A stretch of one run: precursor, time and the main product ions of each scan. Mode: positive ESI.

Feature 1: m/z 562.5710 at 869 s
mz,intensity
173.865,3
281.211,4
293.054,4
363.116,3
363.959,5
392.970,3
415.177,3
419.035,19
474.836,12
475.140,100
476.040,36
477.178,5
516.407,9
517.118,61
517.310,15
517.547,21
517.955,16
518.426,5

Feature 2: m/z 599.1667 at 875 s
mz,intensity
299.020,60
300.960,64
327.178,59
367.022,33
375.303,65
415.108,73
431.397,37
431.990,67
445.210,57
455.168,100
472.272,84
476.053,56
513.242,31
518.117,45
579.307,33
582.553,73
583.329,35
596.491,46

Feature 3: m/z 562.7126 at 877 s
mz,intensity
198.990,10
277.959,14
279.022,33
281.272,10
324.053,14
376.929,21
393.001,36
438.835,21
447.010,100
449.010,20
475.166,39
490.179,13
511.584,25
517.147,34
543.208,30
544.334,30
544.550,56
545.365,10

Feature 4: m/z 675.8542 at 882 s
mz,intensity
223.773,14
252.929,37
284.932,14
335.949,28
337.116,17
368.154,15
388.951,62
392.334,16
418.993,79
419.938,42
449.039,30
515.022,21
541.237,100
542.232,38
549.104,47
563.251,44
645.308,20
658.400,48

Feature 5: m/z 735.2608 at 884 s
mz,intensity
385.077,29
386.088,11
396.927,7
501.148,93
501.518,10
502.215,36
503.318,9
517.260,8
519.201,56
520.151,26
529.055,7
533.227,8
631.490,6
653.325,100
653.854,27
654.434,54
655.332,15
732.525,6

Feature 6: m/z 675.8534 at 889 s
mz,intensity
250.245,32
283.122,22
311.115,20
335.982,100
337.022,28
350.038,87
418.913,45
437.959,23
449.210,44
462.996,44
515.428,22
541.045,26
541.267,45
549.065,32
561.178,29
563.139,26
656.310,38
673.504,21

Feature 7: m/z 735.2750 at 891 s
mz,intensity
281.272,3
501.191,3
502.302,7
517.195,3
518.129,3
520.118,3
533.303,6
549.404,4
610.365,3
615.334,3
652.414,5
653.363,100
653.802,6
654.297,92
654.487,7
654.814,5
655.396,13
733.514,4

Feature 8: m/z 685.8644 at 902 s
mz,intensity
383.085,6
428.927,5
497.084,9
521.433,26
527.148,5
574.177,11
584.241,13
640.406,100
662.805,4
666.271,8
668.188,18
668.439,24
669.366,31
683.382,38
683.558,30

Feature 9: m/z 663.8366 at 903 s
mz,intensity
495.187,34
496.166,18
551.268,88
552.191,29
607.324,100
607.585,5
608.305,25

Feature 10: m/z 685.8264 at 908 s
mz,intensity
204.963,25
330.897,20
335.116,21
420.991,22
429.240,24
448.990,22
459.186,11
463.053,16
479.962,26
515.116,24
533.178,21
543.115,18
630.522,18
640.022,31
640.303,100
654.307,29
668.349,61
669.374,44

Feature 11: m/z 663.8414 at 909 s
mz,intensity
495.153,36
496.145,16
551.241,94
552.230,38
607.289,100
607.503,7
608.255,29

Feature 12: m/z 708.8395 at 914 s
mz,intensity
551.281,4
552.271,5
607.326,48
608.300,17
663.400,100
663.886,3
664.382,38

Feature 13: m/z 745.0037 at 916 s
mz,intensity
489.247,3
500.303,2
593.147,3
603.428,2
607.034,5
607.335,8
608.367,8
609.115,2
609.338,2
663.384,100
663.871,3
664.092,8
664.448,34
665.393,16
666.053,2
675.341,4
676.354,4

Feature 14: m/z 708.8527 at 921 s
mz,intensity
551.219,7
552.261,7
607.314,33
608.339,23
641.461,2
663.408,100
664.360,30

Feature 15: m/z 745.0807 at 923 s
mz,intensity
447.022,4
458.991,5
490.334,6
551.199,8
571.241,8
607.194,7
607.387,13
608.219,5
608.419,8
663.408,100
663.630,12
664.357,57
665.441,38
666.033,5
686.305,5
687.585,8
706.553,5
726.369,11

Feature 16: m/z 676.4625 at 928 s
mz,intensity
254.053,27
336.098,89
337.017,57
350.072,83
393.993,60
418.084,46
448.912,58
449.121,33
508.772,57
521.116,41
535.210,58
541.275,45
542.116,31
549.132,100
555.349,65
563.210,50
564.197,53
578.272,28

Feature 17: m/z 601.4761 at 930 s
mz,intensity
190.959,5
207.865,7
222.084,5
283.147,5
348.973,100
353.994,6
371.209,9
414.709,11
415.043,15
421.022,11
459.208,23
460.179,10
471.053,4
518.210,8
534.960,5
539.178,8
539.503,7
541.272,7

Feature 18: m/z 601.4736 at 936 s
mz,intensity
264.985,25
327.763,19
344.897,25
349.069,56
375.116,16
415.023,100
415.963,30
421.022,17
447.241,20
460.275,18
494.272,31
531.242,37
532.275,18
533.459,19
555.397,17
582.413,55
583.369,29
584.369,26

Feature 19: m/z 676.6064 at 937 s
mz,intensity
218.046,12
231.983,23
250.085,21
281.115,14
335.975,100
336.972,13
350.001,69
430.991,12
447.173,28
449.040,38
463.170,32
466.147,12
501.210,17
549.152,14
550.162,14
555.437,27
563.189,44
639.464,20

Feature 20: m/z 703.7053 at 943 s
mz,intensity
232.022,22
340.928,20
350.035,44
370.179,26
389.009,36
419.045,45
420.053,33
474.209,37
552.835,23
569.251,100
590.585,24
621.259,18
634.272,26
656.438,32
683.705,28
684.401,24
685.350,33
701.461,53

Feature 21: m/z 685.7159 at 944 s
mz,intensity
391.022,10
393.133,17
422.116,10
428.053,9
428.916,14
429.840,11
459.084,15
467.147,9
515.227,42
559.240,9
597.074,10
639.498,9
640.233,100
641.123,10
666.327,18
666.528,19
667.316,12
669.431,11

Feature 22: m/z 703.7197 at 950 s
mz,intensity
239.053,40
337.022,51
388.897,45
404.053,64
419.873,31
424.149,38
441.178,35
446.054,35
447.115,40
468.929,44
503.122,98
532.334,51
540.272,37
565.397,96
576.210,30
656.235,33
683.396,52
701.370,100

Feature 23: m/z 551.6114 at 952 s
mz,intensity
199.053,30
241.936,32
255.936,44
256.895,27
264.959,35
298.183,100
298.365,56
299.119,27
322.053,35
326.959,51
393.334,45
409.991,46
423.991,28
427.054,40
478.089,33
506.023,67
532.180,31
549.150,28

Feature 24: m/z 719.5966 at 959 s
mz,intensity
371.834,70
379.115,30
411.710,77
434.115,41
439.178,92
502.180,57
574.366,33
577.365,29
590.960,47
599.353,67
600.552,50
618.399,100
631.240,40
640.172,27
680.647,46
684.459,31
702.397,43
703.365,34

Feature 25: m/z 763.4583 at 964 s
mz,intensity
259.022,3
561.037,3
561.292,8
680.769,4
681.393,100
682.365,60
683.302,14
683.517,3
703.489,3

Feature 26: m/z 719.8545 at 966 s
mz,intensity
268.972,64
446.241,37
461.094,59
463.134,44
468.147,38
489.241,45
497.072,37
518.960,28
533.178,71
547.303,75
599.444,70
603.209,32
648.647,49
651.365,27
665.334,28
671.459,33
673.162,100
674.335,56

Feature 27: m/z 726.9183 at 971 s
mz,intensity
278.959,4
332.116,4
333.209,6
413.116,9
545.055,7
545.331,9
547.272,11
561.274,13
643.366,5
663.462,6
680.853,14
681.323,100
681.576,14
682.424,32
682.608,10
694.459,4
709.413,16
710.245,4

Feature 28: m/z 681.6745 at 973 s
mz,intensity
233.240,29
314.262,24
335.289,39
418.928,14
462.335,30
525.035,46
541.428,29
556.708,14
565.366,30
574.992,17
597.339,57
607.335,37
608.084,31
663.348,100
663.667,19
679.023,28
679.419,27
679.607,33

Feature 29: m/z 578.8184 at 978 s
mz,intensity
321.086,75
325.241,35
326.334,15
335.053,13
405.022,12
436.148,22
438.241,18
454.068,16
471.115,9
476.240,14
514.366,41
530.573,11
533.365,34
557.428,17
558.678,12
559.145,12
561.304,20
576.425,100

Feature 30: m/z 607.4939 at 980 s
mz,intensity
255.153,100
256.039,31
270.022,21
271.209,16
287.084,50
316.929,26
319.116,15
323.104,43
331.773,19
347.272,17
381.237,32
446.991,21
448.147,24
453.336,31
524.397,24
551.241,59
560.428,24
590.147,37

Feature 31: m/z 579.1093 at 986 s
mz,intensity
226.977,83
229.022,56
285.148,49
295.053,33
323.084,26
360.147,65
424.115,100
448.147,29
465.054,47
499.365,80
503.053,51
519.241,93
534.396,51
544.552,21
547.116,62
561.489,20
576.397,76
577.178,48

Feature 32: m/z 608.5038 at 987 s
mz,intensity
199.022,15
213.022,24
227.148,100
255.141,35
283.084,17
436.928,28
452.303,26
492.147,15
495.042,22
505.269,19
522.147,24
524.929,14
547.336,44
552.554,39
563.178,22
566.178,25
606.260,15
606.521,28

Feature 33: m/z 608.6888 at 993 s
mz,intensity
227.990,15
283.116,33
284.178,22
338.990,17
414.114,6
433.083,10
439.055,10
495.209,21
526.210,21
527.178,54
539.209,24
551.116,34
551.319,16
555.396,6
588.428,5
591.525,48
606.118,21
606.469,100

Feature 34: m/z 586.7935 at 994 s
mz,intensity
370.990,2
474.191,70
475.195,34
530.229,100
531.249,21

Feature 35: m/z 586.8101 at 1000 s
mz,intensity
220.960,7
280.209,3
284.939,11
370.997,15
418.020,12
418.897,3
474.215,89
475.174,20
475.448,3
483.272,15
503.302,3
519.116,3
529.335,6
530.329,100
530.870,6
531.285,18
566.991,5
567.930,8

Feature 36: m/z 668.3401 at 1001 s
mz,intensity
255.172,20
283.178,5
299.334,5
395.149,5
418.178,6
481.210,10
516.459,6
525.303,15
535.991,10
586.365,27
586.576,15
587.025,8
587.358,100
588.304,39
597.084,8
601.522,9
609.093,10
623.241,5

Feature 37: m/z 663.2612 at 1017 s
mz,intensity
218.068,11
335.953,74
336.951,16
338.004,14
354.077,10
449.105,22
450.108,10
467.243,19
495.128,28
535.215,12
549.190,100
551.248,60
552.120,24
553.928,20
578.209,10
607.349,34
608.244,12
644.505,10

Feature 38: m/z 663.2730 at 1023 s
mz,intensity
217.961,32
283.272,11
321.272,8
335.965,88
336.910,11
338.240,10
354.068,12
449.203,20
480.866,9
481.133,8
489.294,10
495.096,43
549.245,100
550.177,25
551.258,65
552.181,24
604.385,9
607.301,54

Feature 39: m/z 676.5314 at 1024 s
mz,intensity
270.772,19
281.246,16
334.991,16
335.896,34
336.111,41
336.999,16
350.049,57
351.019,19
393.178,16
462.959,16
463.195,16
467.147,17
503.099,17
549.169,45
550.227,21
563.215,100
564.231,47
659.334,18

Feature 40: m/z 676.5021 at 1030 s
mz,intensity
190.022,20
231.958,23
281.116,28
331.897,17
336.027,96
337.003,27
349.970,52
351.031,19
391.993,18
462.987,23
526.553,19
549.000,20
563.184,100
588.303,22
593.254,17
594.263,36
654.276,16
658.910,18

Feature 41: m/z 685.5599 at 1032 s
mz,intensity
282.125,7
283.141,5
311.163,5
354.931,3
355.903,3
428.927,8
429.879,8
567.116,4
578.709,3
640.369,9
648.482,4
666.603,100
666.979,5
667.614,52
668.012,3
668.344,16
668.655,8
668.966,4

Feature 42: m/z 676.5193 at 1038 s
mz,intensity
218.041,25
219.022,16
267.115,19
281.086,42
325.084,17
336.045,100
349.978,78
354.003,32
411.381,15
519.275,17
549.173,54
563.207,76
565.335,21
593.262,26
629.048,23
651.741,18
656.491,14
659.772,23

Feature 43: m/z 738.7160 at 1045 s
mz,intensity
259.168,24
276.156,60
300.090,37
453.085,23
551.397,18
558.429,100
559.406,17
560.444,34
561.487,31
576.513,29
654.224,26
693.367,46
702.563,29
712.334,15
718.371,14
719.664,40
720.817,39
721.612,21

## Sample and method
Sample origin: Fungi
MS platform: amaZon X
Preparation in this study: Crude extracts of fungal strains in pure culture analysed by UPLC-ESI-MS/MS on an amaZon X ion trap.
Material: crude extract of pure fungal culture
Setting: root endosphere isolate
Method: UPLC-ESI-MS/MS, amaZon X
Title: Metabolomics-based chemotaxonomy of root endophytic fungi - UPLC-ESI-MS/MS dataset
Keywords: Endophytes, Fungi
